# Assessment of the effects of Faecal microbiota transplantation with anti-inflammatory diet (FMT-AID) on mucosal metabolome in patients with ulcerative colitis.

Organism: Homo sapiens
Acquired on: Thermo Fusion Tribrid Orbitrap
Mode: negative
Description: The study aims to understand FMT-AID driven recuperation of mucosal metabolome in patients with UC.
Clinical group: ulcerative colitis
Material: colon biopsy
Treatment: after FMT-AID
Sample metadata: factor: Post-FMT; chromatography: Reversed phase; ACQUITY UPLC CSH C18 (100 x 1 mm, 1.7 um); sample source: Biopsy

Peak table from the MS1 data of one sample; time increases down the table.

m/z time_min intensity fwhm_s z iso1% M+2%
174.9605 5.49 8.3e3 32 - - -
116.9142 5.49 7.4e3 76 - - -
174.9300 5.49 6.0e3 21 - - -
227.1402 5.52 9.9e4 16 1 12 -
240.9942 5.52 9.8e4 7 - - -
225.0617 5.52 3.6e4 261 - - -
227.1039 5.52 3.6e4 11 - - -
272.1618 5.52 3.3e4 12 - - -
91.0132 5.52 3.1e4 21 - - -
508.1180 5.52 2.8e4 12 - - -
365.8838 5.52 2.3e4 131 - - -
295.1277 5.52 1.8e4 16 - - -
381.2145 5.52 1.5e4 9 - - -
437.8486 5.52 8.3e3 123 - - -
85.0293 5.52 8.1e3 112 - - -
112.0039 5.52 7.9e3 99 - - -
190.0510 5.55 7.8e4 11 - - -
219.0511 5.55 6.5e4 11 - - -
400.1979 5.55 4.9e4 7 1 22 -
127.0399 5.55 2.5e4 25 - - -
143.0349 5.55 2.2e4 382 - - -
544.2264 5.55 2.2e4 9 - - -
302.1360 5.55 1.8e4 12 - - -
328.1879 5.55 1.5e4 14 - - -
668.0961 5.55 1.2e4 105 - - -
393.1419 5.55 1.2e4 7 - - -
359.8712 5.55 9.6e3 108 - - -
283.9134 5.55 7.4e3 50 - - -
289.9344 5.55 7.1e3 27 - - -
246.9366 5.55 6.8e3 85 - - -
208.9344 5.55 6.6e3 20 - - -
187.9418 5.55 6.5e3 21 - - -
293.1145 5.58 2.7e4 11 - - -
330.1672 5.58 2.5e4 16 - - -
319.0972 5.58 1.9e4 9 - - -
249.0381 5.58 1.8e4 7 - - -
219.0875 5.58 1.8e4 11 - - -
416.2152 5.58 1.5e4 9 - - -
208.0616 5.58 1.4e4 11 - - -
232.9446 5.58 7.9e3 23 - - -
101.0606 5.58 7.1e3 7 - - -
342.0879 5.61 4.6e4 9 - - -
526.1617 5.61 3.7e4 7 - - -
279.0988 5.61 3.2e4 9 - - -
291.0447 5.61 2.6e4 18 - - -
161.0818 5.61 1.9e4 12 - - -
374.1572 5.61 1.4e4 11 - - -
99.0450 5.61 1.2e4 39 - - -
649.0819 5.61 1.2e4 140 - - -
361.1731 5.61 8.6e3 7 - - -
412.2205 5.61 6.5e3 23 - - -
275.0321 5.64 6.4e4 11 - - -
320.0124 5.64 3.3e4 9 - - -
326.0295 5.64 2.5e4 7 - - -
302.1723 5.64 2.4e4 11 - - -
148.0436 5.64 2.3e4 11 - - -
289.9798 5.64 2.0e4 7 - - -
174.9514 5.64 1.4e4 302 - - -
334.9770 5.64 1.4e4 9 - - -
523.2161 5.64 1.3e4 9 - - -
248.0130 5.64 1.1e4 7 - - -
366.1308 5.64 8.9e3 9 - - -
268.8686 5.64 8.0e3 23 - - -
142.0508 5.67 5.2e4 32 - - -
388.1729 5.67 1.5e4 9 - - -
261.1246 5.67 1.0e4 9 - - -
116.9309 5.67 9.8e3 57 - - -
189.0768 5.67 8.0e3 9 - - -
238.9969 5.67 7.9e3 48 - - -
427.2200 5.70 1.9e4 9 - - -
188.0928 5.70 1.3e4 12 - - -
312.1931 5.70 1.1e4 7 - - -
298.1774 5.70 9.6e3 7 - - -
143.9347 5.70 8.4e3 41 - - -
248.0777 5.70 7.9e3 57 - - -
146.0246 5.70 7.2e3 23 - - -
201.9062 5.70 6.4e3 12 - - -
349.9068 5.70 6.2e3 16 - - -
438.5667 5.70 5.9e3 20 - - -
314.1724 5.73 2.9e4 11 - - -
112.9991 5.73 2.5e4 11 - - -
229.1559 5.73 2.1e4 11 - - -
360.1778 5.73 1.1e4 11 - - -
254.9171 5.73 9.1e3 96 - - -
150.9826 5.73 7.7e3 66 - - -
286.9085 5.73 7.3e3 98 - - -
273.0019 5.73 6.3e3 53 - - -
146.9232 5.76 3.4e4 36 - - -
259.1301 5.76 3.3e4 9 - - -
322.1410 5.76 2.9e4 11 - - -
284.1618 5.76 2.8e4 12 - - -
188.0353 5.76 1.9e4 23 - - -
460.1076 5.76 1.8e4 75 - - -
283.0573 5.76 9.4e3 16 - - -
688.2626 5.76 9.3e3 7 - - -
190.9460 5.76 6.3e3 39 - - -
320.8865 5.76 6.2e3 9 - - -
253.0468 5.78 4.9e4 14 - - -
220.0616 5.78 4.1e4 20 - - -
366.2149 5.78 1.5e4 9 - - -
128.0174 5.78 1.4e4 18 - - -
292.1305 5.78 1.1e4 9 - - -
385.2095 5.78 8.5e3 12 - - -
237.0617 5.78 6.6e3 20 - - -
197.0819 5.78 6.3e3 20 - - -
126.9049 5.78 6.3e3 32 - - -
166.0145 5.78 5.4e3 11 - - -
160.0403 5.81 1.1e5 9 - - -
184.9159 5.81 3.1e4 222 - - -
434.0261 5.81 3.1e4 5 - - -
206.0459 5.81 2.5e4 11 - - -
417.0361 5.81 2.0e4 7 - - -
324.0373 5.81 1.5e4 112 - - -
242.1763 5.81 9.4e3 160 - - -
176.0353 5.81 8.4e3 75 - - -
111.0450 5.81 7.7e3 27 - - -
390.8744 5.81 7.6e3 60 - - -
174.9603 5.81 6.6e3 12 - - -
156.8948 5.81 6.0e3 46 - - -
91.0130 5.84 4.1e4 21 - - -
256.9553 5.84 3.4e4 204 - - -
465.5831 5.84 1.2e4 87 - - -
325.9012 5.84 6.7e3 50 - - -
130.9288 5.84 6.2e3 14 - - -
137.9911 5.84 6.0e3 28 - - -
350.1360 5.87 3.6e4 11 - - -
90.9946 5.87 2.2e4 9 - - -
126.0308 5.87 2.0e4 478 - - -
518.2835 5.87 1.3e4 7 - - -
272.9674 5.87 1.2e4 135 - - -
380.1465 5.87 1.2e4 7 - - -
211.9180 5.87 1.1e4 258 - - -
446.0722 5.87 1.1e4 85 - - -
369.8610 5.87 9.6e3 169 - - -
343.1989 5.87 8.1e3 7 - - -
440.9767 5.87 6.6e3 11 - - -
139.0148 5.87 6.1e3 9 - - -
198.0408 5.87 5.5e3 16 - - -
684.3037 5.90 3.9e4 9 1 40 -
484.2028 5.90 3.6e4 9 - - -
357.2146 5.90 2.9e4 11 - - -
307.8907 5.90 2.3e4 155 - - -
403.2200 5.90 2.2e4 9 - - -
624.2640 5.90 1.6e4 7 - - -
452.1921 5.90 1.1e4 7 - - -
421.8836 5.90 1.0e4 139 - - -
373.2095 5.90 9.9e3 9 - - -
169.0506 5.90 9.0e3 202 - - -
681.2854 5.93 7.1e4 9 1 26 -
146.9611 5.93 4.5e4 320 - - -
123.0086 5.93 4.2e4 389 - - -
635.4129 5.93 3.1e4 11 1 35 -
342.0598 5.93 2.3e4 240 - - -
648.3005 5.93 1.2e4 7 - - -
344.1829 5.93 9.6e3 7 - - -
328.1880 5.93 8.7e3 20 - - -
784.1502 5.93 7.2e3 55 - - -
151.0036 5.93 7.2e3 62 - - -
125.0243 5.96 2.0e4 99 - - -
515.2838 5.96 1.7e4 9 - - -
342.1672 5.96 1.5e4 12 - - -
656.3631 5.96 1.1e4 9 - - -
141.0192 5.96 1.1e4 407 - - -
401.2042 5.96 8.8e3 11 - - -
396.8913 5.96 7.7e3 64 - - -
138.0277 5.96 7.7e3 9 - - -
102.9486 5.96 7.2e3 44 - - -
402.1785 5.99 6.3e4 9 1 23 -
182.0458 5.99 6.1e4 9 - - -
281.1120 5.99 3.1e4 9 - - -
250.0333 5.99 2.3e4 7 - - -
470.2623 5.99 2.2e4 9 - - -
228.9603 5.99 1.4e4 208 - - -
153.0192 5.99 1.4e4 194 - - -
653.8370 5.99 1.2e4 9 - - -
524.2364 5.99 1.1e4 7 - - -
174.9605 5.99 9.4e3 25 - - -
159.9792 5.99 6.2e3 27 - - -
198.0772 5.99 5.9e3 12 - - -
438.0746 5.99 5.8e3 12 - - -
176.9603 6.02 1.6e4 316 - - -
582.8811 6.02 8.2e3 18 - - -
327.8593 6.02 8.0e3 55 - - -
202.9610 6.02 6.9e3 32 - - -
164.9272 6.05 4.6e4 318 - - -
169.0142 6.05 4.4e4 55 - - -
325.8623 6.05 1.8e4 91 - - -
126.0195 6.05 1.2e4 442 - - -
570.2719 6.05 9.9e3 7 - - -
205.0870 6.05 7.3e3 25 - - -
201.9061 6.05 5.9e3 21 - - -
415.2200 6.05 5.6e3 16 - - -
180.0302 6.08 4.5e4 85 - - -
91.0130 6.08 3.7e4 16 - - -
289.0653 6.08 2.3e4 9 - - -
660.2752 6.08 1.4e4 7 - - -
371.1938 6.08 1.3e4 16 - - -
228.0515 6.08 1.2e4 60 - - -
356.1829 6.08 1.2e4 20 - - -
171.9469 6.08 8.3e3 107 - - -
208.9343 6.08 7.5e3 30 - - -
121.9439 6.08 6.9e3 36 - - -
529.2631 6.11 2.8e4 11 - - -
191.9463 6.11 2.7e4 313 - - -
119.9468 6.11 1.9e4 119 - - -
189.0768 6.11 1.2e4 14 - - -
222.9500 6.11 9.4e3 87 - - -
252.9036 6.11 8.8e3 185 - - -
576.8640 6.11 8.7e3 52 - - -
318.1462 6.11 7.6e3 7 - - -
260.9023 6.11 7.0e3 16 - - -
355.1989 6.11 6.9e3 16 - - -
220.0649 6.14 6.4e4 9 - - -
289.8856 6.14 1.9e4 146 - - -
295.1400 6.14 1.7e4 9 - - -
421.1731 6.14 1.1e4 12 - - -
246.0807 6.14 8.7e3 7 - - -
443.8656 6.14 8.6e3 66 - - -
160.8926 6.14 8.5e3 76 - - -
385.2096 6.14 6.4e3 11 - - -
610.0599 6.14 5.5e3 11 - - -
181.0506 6.17 4.3e4 9 - - -
164.0352 6.17 1.9e4 105 - - -
293.1509 6.17 1.6e4 9 - - -
277.1230 6.17 1.1e4 9 - - -
306.9192 6.17 7.5e3 55 - - -
167.0349 6.17 6.6e3 37 - - -
330.9210 6.17 5.5e3 14 - - -
178.9777 6.20 5.1e4 254 - - -
146.9232 6.20 3.4e4 18 - - -
139.0399 6.20 1.2e4 107 - - -
208.0252 6.20 8.6e3 64 - - -
157.0117 6.23 5.4e4 320 - - -
166.9985 6.23 4.5e4 204 - - -
174.0020 6.23 2.4e4 101 - - -
411.1272 6.23 2.0e4 9 - - -
518.2835 6.23 1.9e4 7 - - -
178.0509 6.23 1.6e4 28 - - -
243.9470 6.23 1.4e4 297 - - -
385.8738 6.23 1.2e4 204 - - -
162.9337 6.23 1.1e4 32 - - -
387.2253 6.23 9.7e3 7 - - -
184.0615 6.23 9.6e3 401 - - -
364.1518 6.23 9.5e3 7 - - -
162.9823 6.23 8.6e3 46 - - -
428.2154 6.23 7.7e3 9 - - -
127.0763 6.23 7.2e3 12 - - -
298.1775 6.23 7.0e3 11 - - -
225.1133 6.23 6.6e3 20 - - -
100.9258 6.23 5.9e3 21 - - -
129.9756 6.26 8.7e4 144 - - -
500.3093 6.26 2.5e4 11 - - -
369.2145 6.26 2.0e4 9 - - -
132.8677 6.26 1.1e4 89 - - -
136.0403 6.26 1.1e4 412 - - -
268.8685 6.26 8.3e3 44 - - -
104.0207 6.26 7.3e3 16 - - -
401.2044 6.26 6.8e3 9 - - -
134.8648 6.26 6.7e3 57 - - -
224.9993 6.26 6.1e3 21 - - -
184.9856 6.26 5.8e3 18 - - -
411.2253 6.26 5.8e3 9 - - -
279.8569 6.26 5.6e3 21 - - -
351.9050 6.26 5.1e3 14 - - -
242.0671 6.29 4.4e4 62 1 12 -
152.9784 6.29 3.7e4 293 - - -
413.2408 6.29 2.9e4 12 - - -
316.5318 6.29 1.6e4 94 - - -
413.2044 6.29 1.5e4 11 - - -
196.0615 6.29 1.4e4 66 - - -
201.0768 6.29 1.2e4 46 - - -
233.1032 6.29 1.2e4 9 - - -
226.0358 6.29 1.1e4 59 - - -
109.0293 6.29 8.5e3 119 - - -
154.9961 6.29 7.7e3 28 - - -
232.9446 6.29 7.1e3 30 - - -
168.9906 6.29 6.5e3 21 - - -
433.8717 6.29 6.4e3 21 - - -
232.9351 6.29 5.8e3 23 - - -
174.9299 6.29 5.2e3 11 - - -
293.1145 6.32 8.5e4 7 - - -
606.0748 6.32 5.0e4 174 - - -
565.0481 6.32 4.6e4 140 1 21 -
166.0509 6.32 3.4e4 69 - - -
252.0879 6.32 2.7e4 7 - - -
240.0515 6.32 2.5e4 66 - - -
435.1341 6.32 2.4e4 59 - - -
326.9037 6.32 9.0e3 105 - - -
208.9345 6.32 7.9e3 51 - - -
256.0826 6.32 7.8e3 27 - - -
368.8898 6.32 7.5e3 37 - - -
304.9141 6.35 5.3e4 293 - - -
192.0303 6.35 3.5e4 85 - - -
203.0925 6.35 2.1e4 11 - - -
314.2088 6.35 2.1e4 11 - - -
284.1618 6.35 1.5e4 16 - - -
381.2146 6.35 1.5e4 12 - - -
414.2139 6.35 1.5e4 7 - - -
497.2733 6.35 1.3e4 12 - - -
732.2885 6.35 1.1e4 9 - - -
502.1181 6.35 9.5e3 51 - - -
205.0354 6.35 9.1e3 110 - - -
254.0672 6.35 8.5e3 69 - - -
135.9019 6.35 8.4e3 62 - - -
311.9346 6.35 7.8e3 25 - - -
159.8938 6.35 7.6e3 39 - - -
114.0559 6.35 6.7e3 12 - - -
337.8883 6.35 6.3e3 30 - - -
589.1137 6.35 6.1e3 11 - - -
203.0866 6.35 5.8e3 18 - - -
263.1039 6.38 2.3e4 14 - - -
544.2738 6.38 1.7e4 9 - - -
759.2996 6.38 1.6e4 9 - - -
372.0937 6.38 1.5e4 12 - - -
616.2953 6.38 1.0e4 7 - - -
156.0301 6.38 8.4e3 321 - - -
140.0117 6.38 7.4e3 18 - - -
438.5667 6.38 6.1e3 9 - - -
198.0771 6.38 5.9e3 11 - - -
232.9319 6.38 5.6e3 20 - - -
124.0402 6.41 2.1e4 398 - - -
129.9362 6.41 1.9e4 149 - - -
580.2564 6.41 1.8e4 11 - - -
73.0293 6.41 8.6e3 41 - - -
146.9232 6.44 3.1e4 14 - - -
251.0675 6.44 2.0e4 11 - - -
90.9936 6.47 4.3e4 12 - - -
148.0403 6.47 4.1e4 67 - - -
194.0153 6.47 2.7e4 12 - - -
601.2956 6.47 2.5e4 9 - - -
112.9877 6.47 1.2e4 23 - - -
89.0149 6.47 1.1e4 62 - - -
344.2193 6.47 7.7e3 7 - - -
474.9435 6.47 7.4e3 21 - - -
318.1460 6.50 1.9e4 9 - - -
260.0179 6.50 6.0e3 27 - - -
164.0716 6.50 5.7e3 14 - - -
239.0562 6.52 1.5e4 9 - - -
202.0721 6.52 7.6e3 64 - - -
284.0159 6.52 6.4e3 34 - - -
450.5818 6.52 5.8e3 11 - - -
91.0130 6.55 4.6e4 7 - - -
194.0403 6.55 3.1e4 14 - - -
180.0666 6.55 2.7e4 66 - - -
493.1945 6.55 1.4e4 7 - - -
194.0383 6.55 1.3e4 30 - - -
316.1880 6.55 1.1e4 7 - - -
607.0783 6.55 9.8e3 176 - - -
100.0038 6.55 7.5e3 133 - - -
127.0035 6.55 6.4e3 20 - - -
174.9301 6.55 6.0e3 11 - - -
195.0663 6.55 5.5e3 21 - - -
330.2036 6.58 1.9e4 11 - - -
896.4747 6.58 1.7e4 11 - - -
286.1775 6.58 1.4e4 16 - - -
243.1715 6.58 1.3e4 12 - - -
444.1891 6.58 8.6e3 7 - - -
112.9720 6.58 8.6e3 135 - - -
527.9664 6.58 5.9e3 25 - - -
232.9446 6.58 5.8e3 18 - - -
194.0162 6.61 2.5e4 11 - - -
194.0775 6.61 2.2e4 16 - - -
292.0441 6.61 1.4e4 44 - - -
224.0202 6.61 1.1e4 119 - - -
758.8693 6.61 1.0e4 11 2 91 -
504.2501 6.61 9.9e3 7 - - -
345.9859 6.61 9.1e3 44 - - -
343.1989 6.61 9.1e3 16 - - -
155.0349 6.61 8.7e3 243 - - -
204.9667 6.61 5.8e3 21 - - -
194.0562 6.64 8.8e3 18 - - -
174.9604 6.64 7.3e3 12 - - -
146.0247 6.64 5.8e3 21 - - -
650.7917 6.67 6.8e4 9 2 55 -
324.0040 6.67 6.6e4 43 - - -
252.0047 6.67 3.0e4 41 - - -
173.5384 6.67 2.4e4 32 - - -
300.1931 6.67 2.4e4 14 - - -
402.1343 6.67 2.0e4 9 - - -
388.9509 6.67 1.9e4 37 - - -
194.0527 6.67 1.8e4 34 - - -
276.9686 6.67 1.7e4 43 - - -
389.0411 6.67 1.2e4 11 - - -
333.9639 6.67 1.2e4 44 - - -
389.0993 6.67 1.1e4 34 - - -
313.9955 6.67 8.7e3 34 - - -
116.9315 6.67 7.1e3 34 - - -
89.0263 6.67 6.1e3 9 - - -
411.0813 6.70 3.9e4 30 1 25 -
91.0130 6.70 3.8e4 14 - - -
391.9915 6.70 2.5e4 39 - - -
90.9946 6.70 2.4e4 7 - - -
261.1247 6.70 1.5e4 35 - - -
450.0802 6.70 1.5e4 67 - - -
295.9712 6.70 1.2e4 39 - - -
221.0820 6.70 6.9e3 64 - - -
188.0929 6.73 7.0e4 9 - - -
225.0618 6.73 2.9e4 37 - - -
181.0482 6.73 2.7e4 7 - - -
398.0084 6.73 1.8e4 43 - - -
